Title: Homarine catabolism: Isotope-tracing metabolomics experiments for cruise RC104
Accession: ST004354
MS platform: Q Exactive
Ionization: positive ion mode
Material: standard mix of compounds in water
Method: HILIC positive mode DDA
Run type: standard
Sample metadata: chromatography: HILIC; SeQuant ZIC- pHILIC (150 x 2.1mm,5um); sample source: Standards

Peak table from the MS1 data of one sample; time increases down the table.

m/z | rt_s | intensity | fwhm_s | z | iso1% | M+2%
123.066 | 770 | 6.6e3 | 21 | - | - | -
126.066 | 770 | 6.2e3 | 11 | - | - | -
405.085 | 772 | 1.6e4 | 13 | - | - | -
388.181 | 772 | 1.2e4 | 16 | - | - | -
123.112 | 772 | 1.2e4 | 34 | - | - | -
115.964 | 772 | 1.1e4 | 57 | - | - | -
273.127 | 772 | 8.7e3 | 23 | - | - | -
150.027 | 772 | 8.4e3 | 20 | - | - | -
160.023 | 772 | 7.7e3 | 35 | - | - | -
117.102 | 772 | 7.3e3 | 10 | - | - | -
422.036 | 772 | 7.0e3 | 10 | - | - | -
158.154 | 772 | 6.2e3 | 17 | - | - | -
201.039 | 773 | 2.1e4 | 244 | - | - | -
204.087 | 773 | 1.9e4 | 20 | - | - | -
422.097 | 773 | 1.7e4 | 14 | - | - | -
186.076 | 773 | 1.2e4 | 13 | - | - | -
175.123 | 773 | 8.8e3 | 84 | - | - | -
146.092 | 773 | 7.2e3 | 6 | - | - | -
405.009 | 773 | 6.8e3 | 7 | - | - | -
83.086 | 773 | 6.6e3 | 60 | - | - | -
646.036 | 774 | 1.1e4 | 14 | - | - | -
652.040 | 774 | 9.4e3 | 13 | - | - | -
408.117 | 774 | 8.7e3 | 11 | - | - | -
186.185 | 774 | 8.0e3 | 16 | - | - | -
630.070 | 776 | 1.6e4 | 16 | - | - | -
165.051 | 776 | 8.2e3 | 21 | - | - | -
132.966 | 776 | 7.0e3 | 23 | - | - | -
117.045 | 777 | 1.8e4 | 21 | - | - | -
247.003 | 777 | 1.7e4 | 20 | - | - | -
224.987 | 777 | 9.1e3 | 86 | - | - | -
81.521 | 777 | 8.9e3 | 10 | - | - | -
188.032 | 777 | 8.6e3 | 14 | - | - | -
219.047 | 777 | 8.1e3 | 34 | - | - | -
336.326 | 777 | 6.9e3 | 13 | - | - | -
125.082 | 777 | 6.2e3 | 17 | - | - | -
140.034 | 779 | 1.7e4 | 18 | - | - | -
264.975 | 779 | 1.6e4 | 17 | - | - | -
274.274 | 779 | 1.2e4 | 192 | - | - | -
188.923 | 779 | 1.1e4 | 139 | - | - | -
313.992 | 779 | 1.1e4 | 21 | - | - | -
140.126 | 779 | 8.1e3 | 128 | - | - | -
117.066 | 779 | 7.8e3 | 25 | - | - | -
228.232 | 779 | 7.7e3 | 10 | - | - | -
324.217 | 779 | 7.7e3 | 21 | - | - | -
208.170 | 779 | 7.4e3 | 30 | - | - | -
265.013 | 779 | 7.3e3 | 14 | - | - | -
234.001 | 780 | 1.9e4 | 14 | - | - | -
171.005 | 780 | 1.6e4 | 10 | - | - | -
135.055 | 780 | 1.5e4 | 21 | - | - | -
107.061 | 780 | 1.4e4 | 31 | - | - | -
329.991 | 780 | 1.4e4 | 16 | - | - | -
248.985 | 780 | 1.3e4 | 16 | - | - | -
253.955 | 780 | 9.0e3 | 11 | - | - | -
113.071 | 780 | 7.3e3 | 40 | - | - | -
254.989 | 782 | 2.3e4 | 16 | - | - | -
215.146 | 782 | 2.2e4 | 17 | - | - | -
275.027 | 782 | 2.1e4 | 13 | - | - | -
290.012 | 782 | 2.0e4 | 16 | - | - | -
233.008 | 782 | 1.9e4 | 14 | - | - | -
358.004 | 782 | 1.5e4 | 14 | - | - | -
203.007 | 782 | 1.5e4 | 13 | - | - | -
412.947 | 782 | 1.4e4 | 70 | - | - | -
191.994 | 782 | 1.2e4 | 16 | - | - | -
314.014 | 782 | 1.1e4 | 16 | - | - | -
291.005 | 782 | 9.7e3 | 14 | - | - | -
328.957 | 782 | 9.0e3 | 14 | - | - | -
276.031 | 782 | 8.6e3 | 11 | - | - | -
273.994 | 782 | 8.1e3 | 13 | - | - | -
169.026 | 782 | 7.0e3 | 11 | - | - | -
209.052 | 782 | 7.0e3 | 53 | - | - | -
374.962 | 782 | 6.5e3 | 16 | - | - | -
172.007 | 783 | 1.5e4 | 14 | - | - | -
311.995 | 783 | 1.3e4 | 28 | - | - | -
392.287 | 783 | 6.9e3 | 52 | - | - | -
179.010 | 783 | 6.6e3 | 9 | - | - | -
98.989 | 783 | 6.5e3 | 14 | - | - | -
255.983 | 783 | 5.9e3 | 11 | - | - | -
147.008 | 784 | 8.4e3 | 10 | - | - | -
101.079 | 784 | 6.8e3 | 21 | - | - | -
256.263 | 786 | 8.9e3 | 58 | - | - | -
210.058 | 786 | 6.6e3 | 6 | - | - | -
90.055 | 786 | 6.5e3 | 16 | - | - | -
240.986 | 787 | 8.9e3 | 18 | - | - | -
266.971 | 787 | 8.4e3 | 17 | - | - | -
184.037 | 787 | 8.1e3 | 23 | - | - | -
201.207 | 787 | 7.6e3 | 11 | - | - | -
220.990 | 787 | 7.6e3 | 11 | - | - | -
524.896 | 787 | 6.4e3 | 16 | - | - | -
406.917 | 789 | 1.1e4 | 64 | - | - | -
501.913 | 789 | 9.4e3 | 45 | - | - | -
65.027 | 789 | 8.7e3 | 36 | - | - | -
88.088 | 789 | 6.3e3 | 13 | - | - | -
140.015 | 790 | 1.8e4 | 332 | - | - | -
304.993 | 790 | 1.0e4 | 34 | - | - | -
243.207 | 790 | 9.0e3 | 59 | - | - | -
145.985 | 790 | 8.1e3 | 99 | - | - | -
158.154 | 790 | 7.9e3 | 22 | - | - | -
149.013 | 790 | 7.5e3 | 23 | - | - | -
73.078 | 790 | 6.3e3 | 11 | - | - | -
130.134 | 790 | 6.1e3 | 20 | - | - | -
105.070 | 792 | 1.2e4 | 70 | - | - | -
96.045 | 792 | 1.1e4 | 55 | - | - | -
254.966 | 792 | 1.1e4 | 141 | - | - | -
201.001 | 792 | 1.0e4 | 108 | - | - | -
126.035 | 792 | 7.8e3 | 39 | - | - | -
182.165 | 792 | 7.6e3 | 26 | - | - | -
242.996 | 792 | 6.8e3 | 19 | - | - | -
330.975 | 792 | 6.6e3 | 14 | - | - | -
224.164 | 792 | 6.5e3 | 13 | - | - | -
319.937 | 792 | 6.4e3 | 8 | - | - | -
314.966 | 792 | 6.3e3 | 17 | - | - | -
361.919 | 793 | 9.0e3 | 61 | - | - | -
179.064 | 793 | 7.8e3 | 11 | - | - | -
283.059 | 793 | 6.8e3 | 7 | - | - | -
211.108 | 793 | 6.3e3 | 47 | - | - | -
365.032 | 794 | 1.2e4 | 29 | - | - | -
163.075 | 794 | 8.5e3 | 77 | - | - | -
345.942 | 796 | 1.2e4 | 54 | - | - | -
129.102 | 796 | 9.9e3 | 87 | - | - | -
134.096 | 796 | 7.1e3 | 18 | - | - | -
286.212 | 796 | 5.8e3 | 23 | - | - | -
349.055 | 797 | 1.8e4 | 30 | - | - | -
302.065 | 797 | 1.4e4 | 15 | - | - | -
434.929 | 797 | 1.3e4 | 41 | - | - | -
523.896 | 797 | 9.0e3 | 24 | - | - | -
418.952 | 799 | 7.7e3 | 19 | - | - | -
542.940 | 799 | 6.7e3 | 25 | - | - | -
229.199 | 800 | 7.0e3 | 12 | - | - | -
236.897 | 800 | 6.8e3 | 13 | - | - | -
117.102 | 800 | 6.7e3 | 24 | - | - | -
230.248 | 800 | 6.7e3 | 28 | - | - | -
255.962 | 801 | 1.2e4 | 203 | - | - | -
368.958 | 801 | 1.1e4 | 207 | - | - | -
493.030 | 801 | 1.1e4 | 17 | - | - | -
316.004 | 801 | 9.9e3 | 12 | - | - | -
261.051 | 801 | 6.2e3 | 10 | - | - | -
248.053 | 803 | 2.6e4 | 15 | - | - | -
294.022 | 803 | 2.0e4 | 15 | - | - | -
213.016 | 803 | 1.9e4 | 17 | - | - | -
253.008 | 803 | 1.5e4 | 14 | - | - | -
310.000 | 803 | 1.4e4 | 11 | - | - | -
210.058 | 803 | 8.0e3 | 14 | - | - | -
450.018 | 803 | 6.5e3 | 13 | - | - | -
82.053 | 803 | 6.0e3 | 11 | - | - | -
176.038 | 804 | 2.4e4 | 22 | - | - | -
285.200 | 804 | 7.5e3 | 34 | - | - | -
98.080 | 804 | 7.0e3 | 66 | - | - | -
288.996 | 804 | 5.7e3 | 22 | - | - | -
140.011 | 805 | 1.7e4 | 17 | - | - | -
381.037 | 805 | 1.3e4 | 16 | - | - | -
450.006 | 805 | 1.2e4 | 24 | - | - | -
470.003 | 805 | 1.1e4 | 18 | - | - | -
439.994 | 805 | 1.0e4 | 46 | - | - | -
340.010 | 805 | 1.0e4 | 16 | - | - | -
575.002 | 805 | 9.0e3 | 24 | - | - | -
336.326 | 805 | 8.3e3 | 12 | - | - | -
179.010 | 805 | 7.8e3 | 8 | - | - | -
438.998 | 805 | 7.8e3 | 26 | - | - | -
455.970 | 805 | 7.5e3 | 14 | - | - | -
140.082 | 805 | 7.1e3 | 14 | - | - | -
231.026 | 805 | 7.0e3 | 14 | - | - | -
305.001 | 805 | 6.7e3 | 7 | - | - | -
88.088 | 805 | 6.5e3 | 46 | - | - | -
125.082 | 805 | 6.4e3 | 33 | - | - | -
365.059 | 807 | 1.9e4 | 14 | - | - | -
322.999 | 807 | 1.5e4 | 14 | - | - | -
116.011 | 807 | 1.3e4 | 16 | - | - | -
306.095 | 807 | 8.3e3 | 15 | - | - | -
468.016 | 808 | 9.4e3 | 24 | - | - | -
180.087 | 808 | 9.1e3 | 14 | - | - | -
199.169 | 808 | 6.6e3 | 26 | - | - | -
179.054 | 810 | 8.7e3 | 43 | - | - | -
485.981 | 810 | 8.2e3 | 14 | - | - | -
172.152 | 810 | 7.7e3 | 58 | - | - | -
308.052 | 810 | 6.3e3 | 10 | - | - | -
117.066 | 811 | 7.6e3 | 12 | - | - | -
330.010 | 811 | 7.2e3 | 14 | - | - | -
225.070 | 811 | 6.8e3 | 8 | - | - | -
112.087 | 811 | 6.4e3 | 49 | - | - | -
324.006 | 813 | 1.1e4 | 22 | - | - | -
126.066 | 813 | 8.3e3 | 16 | - | - | -
208.170 | 813 | 8.2e3 | 36 | - | - | -
259.008 | 813 | 7.9e3 | 39 | - | - | -
242.020 | 813 | 7.9e3 | 22 | - | - | -
453.998 | 813 | 7.8e3 | 29 | - | - | -
201.207 | 813 | 6.7e3 | 12 | - | - | -
322.016 | 814 | 1.2e4 | 22 | - | - | -
219.047 | 814 | 9.1e3 | 16 | - | - | -
175.054 | 814 | 8.7e3 | 21 | - | - | -
230.084 | 814 | 7.4e3 | 30 | - | - | -
144.102 | 814 | 6.1e3 | 11 | - | - | -
183.034 | 815 | 8.3e3 | 39 | - | - | -
389.905 | 815 | 7.9e3 | 30 | - | - | -
142.123 | 815 | 7.8e3 | 61 | - | - | -
115.060 | 815 | 5.8e3 | 8 | - | - | -
153.051 | 816 | 8.2e3 | 59 | - | - | -
469.976 | 816 | 7.3e3 | 8 | - | - | -
115.059 | 816 | 7.0e3 | 31 | - | - | -
211.952 | 816 | 7.0e3 | 42 | - | - | -
278.994 | 818 | 1.6e4 | 25 | - | - | -
88.022 | 818 | 1.3e4 | 36 | - | - | -
196.975 | 818 | 1.2e4 | 123 | - | - | -
99.092 | 818 | 9.3e3 | 149 | - | - | -
159.168 | 818 | 6.7e3 | 11 | - | - | -
498.915 | 818 | 6.1e3 | 31 | - | - | -
160.043 | 819 | 1.2e4 | 27 | - | - | -
270.011 | 819 | 1.0e4 | 59 | - | - | -
242.996 | 819 | 6.3e3 | 10 | - | - | -
320.021 | 821 | 2.4e4 | 22 | - | - | -
237.001 | 821 | 2.1e4 | 172 | - | - | -
245.057 | 821 | 8.8e3 | 22 | - | - | -
225.984 | 821 | 8.8e3 | 113 | - | - | -
93.022 | 821 | 8.7e3 | 112 | - | - | -
302.048 | 821 | 8.5e3 | 22 | - | - | -
523.895 | 821 | 8.4e3 | 11 | - | - | -
165.051 | 821 | 7.3e3 | 45 | - | - | -
324.217 | 821 | 7.2e3 | 24 | - | - | -
409.984 | 821 | 7.0e3 | 25 | - | - | -
346.950 | 822 | 1.8e4 | 109 | - | - | -
451.893 | 822 | 6.8e3 | 11 | - | - | -
286.070 | 824 | 1.4e4 | 23 | - | - | -
206.934 | 824 | 1.2e4 | 19 | - | - | -
512.895 | 824 | 9.9e3 | 117 | - | - | -
184.037 | 824 | 9.5e3 | 42 | - | - | -
99.988 | 824 | 9.4e3 | 299 | - | - | -
140.017 | 824 | 6.9e3 | 24 | - | - | -
329.280 | 824 | 6.9e3 | 13 | - | - | -
303.959 | 825 | 1.5e4 | 28 | - | - | -
226.180 | 825 | 8.0e3 | 29 | - | - | -
321.901 | 825 | 7.8e3 | 23 | - | - | -
183.033 | 825 | 7.4e3 | 96 | - | - | -
128.071 | 825 | 7.0e3 | 25 | - | - | -
280.990 | 825 | 6.7e3 | 24 | - | - | -
121.958 | 825 | 6.4e3 | 16 | - | - | -
160.012 | 825 | 6.0e3 | 14 | - | - | -
253.961 | 825 | 5.9e3 | 8 | - | - | -
261.946 | 826 | 2.3e4 | 40 | - | - | -
605.009 | 826 | 1.7e4 | 13 | - | - | -
104.051 | 826 | 1.2e4 | 18 | - | - | -
245.968 | 826 | 1.1e4 | 108 | - | - | -
418.952 | 826 | 1.1e4 | 27 | - | - | -
254.999 | 826 | 1.0e4 | 193 | - | - | -
164.981 | 826 | 9.2e3 | 69 | - | - | -
161.999 | 826 | 9.0e3 | 86 | - | - | -
501.913 | 826 | 9.0e3 | 13 | - | - | -
517.891 | 826 | 8.7e3 | 64 | - | - | -
223.050 | 826 | 8.4e3 | 102 | - | - | -
117.102 | 826 | 8.4e3 | 42 | - | - | -
269.974 | 826 | 7.8e3 | 54 | - | - | -
286.985 | 826 | 6.2e3 | 21 | - | - | -
362.927 | 827 | 1.3e4 | 87 | - | - | -
612.120 | 827 | 8.7e3 | 11 | - | - | -
238.951 | 827 | 6.4e3 | 13 | - | - | -
150.027 | 827 | 6.2e3 | 25 | - | - | -
567.061 | 827 | 6.2e3 | 14 | - | - | -
589.044 | 829 | 2.0e4 | 16 | - | - | -
203.956 | 829 | 1.9e4 | 101 | - | - | -
390.939 | 829 | 1.6e4 | 32 | - | - | -
240.986 | 829 | 9.7e3 | 29 | - | - | -
160.023 | 829 | 8.8e3 | 42 | - | - | -
327.944 | 829 | 8.3e3 | 97 | - | - | -
126.066 | 829 | 7.3e3 | 10 | - | - | -
90.055 | 829 | 6.6e3 | 10 | - | - | -
61.048 | 829 | 6.1e3 | 31 | - | - | -
611.013 | 830 | 1.4e4 | 14 | - | - | -
88.089 | 830 | 6.7e3 | 13 | - | - | -
180.998 | 830 | 6.4e3 | 11 | - | - | -
252.931 | 832 | 8.5e3 | 14 | - | - | -
220.990 | 832 | 6.7e3 | 49 | - | - | -
323.934 | 832 | 6.4e3 | 10 | - | - | -
201.207 | 832 | 6.2e3 | 9 | - | - | -
95.546 | 833 | 9.2e3 | 43 | - | - | -
136.946 | 833 | 7.0e3 | 32 | - | - | -
158.154 | 833 | 6.5e3 | 13 | - | - | -
142.003 | 833 | 6.4e3 | 48 | - | - | -
166.980 | 833 | 6.4e3 | 10 | - | - | -
289.958 | 835 | 1.1e4 | 77 | - | - | -
221.987 | 835 | 9.9e3 | 63 | - | - | -
523.895 | 835 | 9.3e3 | 13 | - | - | -
186.185 | 835 | 7.9e3 | 9 | - | - | -
438.997 | 835 | 7.5e3 | 7 | - | - | -
144.927 | 835 | 7.4e3 | 63 | - | - | -
220.919 | 836 | 2.6e4 | 33 | - | - | -
301.952 | 836 | 7.8e3 | 8 | - | - | -
126.035 | 836 | 7.1e3 | 12 | - | - | -
172.958 | 838 | 7.2e3 | 17 | - | - | -
132.966 | 838 | 6.4e3 | 12 | - | - | -
165.030 | 838 | 6.3e3 | 21 | - | - | -
166.073 | 838 | 6.0e3 | 21 | - | - | -
279.001 | 838 | 5.9e3 | 15 | - | - | -
142.002 | 838 | 5.8e3 | 24 | - | - | -
244.934 | 839 | 1.3e4 | 63 | - | - | -
397.971 | 839 | 7.4e3 | 15 | - | - | -
330.975 | 839 | 7.4e3 | 15 | - | - | -
252.144 | 839 | 6.3e3 | 17 | - | - | -
226.180 | 839 | 6.3e3 | 11 | - | - | -
324.217 | 840 | 7.6e3 | 11 | - | - | -
117.066 | 840 | 6.6e3 | 7 | - | - | -
73.078 | 840 | 6.5e3 | 21 | - | - | -
386.047 | 842 | 2.2e4 | 12 | - | - | -
140.082 | 842 | 8.7e3 | 62 | - | - | -
426.027 | 842 | 8.1e3 | 5 | - | - | -
123.112 | 843 | 1.1e4 | 43 | - | - | -
77.039 | 843 | 8.0e3 | 129 | - | - | -
160.043 | 843 | 6.0e3 | 10 | - | - | -
122.689 | 845 | 6.3e3 | 13 | - | - | -
377.955 | 845 | 5.8e3 | 17 | - | - | -
347.908 | 846 | 1.1e4 | 15 | - | - | -
290.269 | 846 | 9.2e3 | 97 | - | - | -
245.945 | 846 | 8.5e3 | 12 | - | - | -
334.961 | 846 | 8.0e3 | 11 | - | - | -
75.094 | 846 | 7.4e3 | 43 | - | - | -
222.112 | 846 | 7.0e3 | 17 | - | - | -
365.062 | 846 | 6.7e3 | 14 | - | - | -
182.165 | 846 | 6.4e3 | 17 | - | - | -
251.958 | 846 | 6.1e3 | 11 | - | - | -
443.039 | 847 | 1.5e4 | 15 | - | - | -
232.926 | 847 | 1.4e4 | 17 | - | - | -
332.964 | 847 | 1.1e4 | 18 | - | - | -
82.066 | 849 | 2.6e4 | 44 | - | - | -
348.942 | 849 | 2.0e4 | 19 | - | - | -
140.011 | 849 | 1.4e4 | 18 | - | - | -
306.094 | 849 | 1.2e4 | 12 | - | - | -
316.963 | 849 | 1.1e4 | 19 | - | - | -
279.077 | 849 | 9.2e3 | 11 | - | - | -
267.935 | 849 | 6.5e3 | 10 | - | - | -
234.923 | 849 | 6.4e3 | 10 | - | - | -
137.107 | 849 | 6.1e3 | 14 | - | - | -
376.954 | 850 | 2.3e4 | 18 | - | - | -
229.013 | 850 | 1.3e4 | 14 | - | - | -
331.930 | 850 | 1.2e4 | 19 | - | - | -
346.015 | 850 | 1.1e4 | 15 | - | - | -
273.939 | 850 | 1.0e4 | 48 | - | - | -
210.058 | 850 | 9.7e3 | 66 | - | - | -
391.518 | 850 | 8.8e3 | 10 | - | - | -
313.932 | 850 | 8.2e3 | 17 | - | - | -
269.968 | 850 | 8.0e3 | 11 | - | - | -
217.107 | 850 | 7.1e3 | 10 | - | - | -
197.128 | 850 | 6.8e3 | 11 | - | - | -
207.005 | 851 | 1.9e4 | 15 | - | - | -
330.944 | 851 | 1.4e4 | 10 | - | - | -
378.951 | 851 | 1.0e4 | 17 | - | - | -
273.163 | 851 | 8.3e3 | 36 | - | - | -
113.046 | 851 | 8.0e3 | 40 | - | - | -
423.016 | 851 | 7.9e3 | 15 | - | - | -
109.029 | 851 | 7.9e3 | 14 | - | - | -
320.109 | 851 | 7.2e3 | 15 | - | - | -
170.027 | 851 | 6.7e3 | 42 | - | - | -
123.394 | 851 | 6.4e3 | 13 | - | - | -
415.912 | 851 | 6.2e3 | 9 | - | - | -
101.035 | 851 | 6.2e3 | 14 | - | - | -
314.966 | 853 | 2.2e4 | 19 | - | - | -
61.085 | 853 | 2.0e4 | 37 | - | - | -
340.010 | 853 | 1.7e4 | 17 | - | - | -
373.046 | 853 | 1.3e4 | 13 | - | - | -
310.958 | 853 | 1.2e4 | 21 | - | - | -
350.939 | 853 | 1.1e4 | 14 | - | - | -
392.931 | 853 | 9.9e3 | 19 | - | - | -
264.012 | 853 | 8.6e3 | 17 | - | - | -
113.071 | 853 | 8.4e3 | 19 | - | - | -
226.180 | 853 | 6.5e3 | 11 | - | - | -
126.035 | 853 | 5.7e3 | 14 | - | - | -
158.154 | 854 | 7.5e3 | 34 | - | - | -
766.050 | 856 | 1.2e4 | 21 | - | - | -
246.107 | 856 | 9.4e3 | 34 | - | - | -
470.003 | 856 | 8.7e3 | 18 | - | - | -
273.126 | 856 | 7.9e3 | 72 | - | - | -
415.027 | 856 | 7.3e3 | 8 | - | - | -
375.920 | 856 | 6.5e3 | 10 | - | - | -
117.066 | 856 | 6.2e3 | 14 | - | - | -
230.084 | 856 | 5.8e3 | 10 | - | - | -
508.003 | 857 | 2.1e4 | 20 | - | - | -
546.998 | 857 | 7.3e3 | 14 | - | - | -
185.026 | 857 | 6.4e3 | 20 | - | - | -
436.342 | 859 | 9.8e3 | 94 | - | - | -
98.080 | 859 | 9.7e3 | 18 | - | - | -
156.032 | 859 | 9.1e3 | 18 | - | - | -
245.968 | 859 | 8.7e3 | 23 | - | - | -
245.115 | 860 | 2.0e4 | 36 | - | - | -
121.973 | 860 | 7.0e3 | 31 | - | - | -
254.999 | 860 | 6.6e3 | 21 | - | - | -
184.037 | 860 | 6.3e3 | 32 | - | - | -
115.964 | 860 | 6.3e3 | 14 | - | - | -
289.958 | 861 | 7.3e3 | 24 | - | - | -
220.990 | 861 | 7.1e3 | 17 | - | - | -
418.952 | 861 | 6.0e3 | 14 | - | - | -
178.963 | 861 | 5.9e3 | 20 | - | - | -
202.918 | 861 | 5.9e3 | 11 | - | - | -
259.122 | 863 | 1.9e4 | 30 | - | - | -
340.081 | 863 | 1.2e4 | 13 | - | - | -
523.895 | 863 | 7.6e3 | 17 | - | - | -
272.099 | 863 | 7.4e3 | 30 | - | - | -
142.123 | 863 | 6.5e3 | 12 | - | - | -
76.076 | 864 | 1.5e4 | 45 | - | - | -
260.912 | 864 | 1.2e4 | 66 | - | - | -
122.970 | 864 | 1.1e4 | 15 | - | - | -
165.147 | 864 | 8.5e3 | 15 | - | - | -
73.078 | 864 | 7.3e3 | 18 | - | - | -
221.987 | 864 | 6.8e3 | 11 | - | - | -
172.958 | 864 | 5.8e3 | 10 | - | - | -
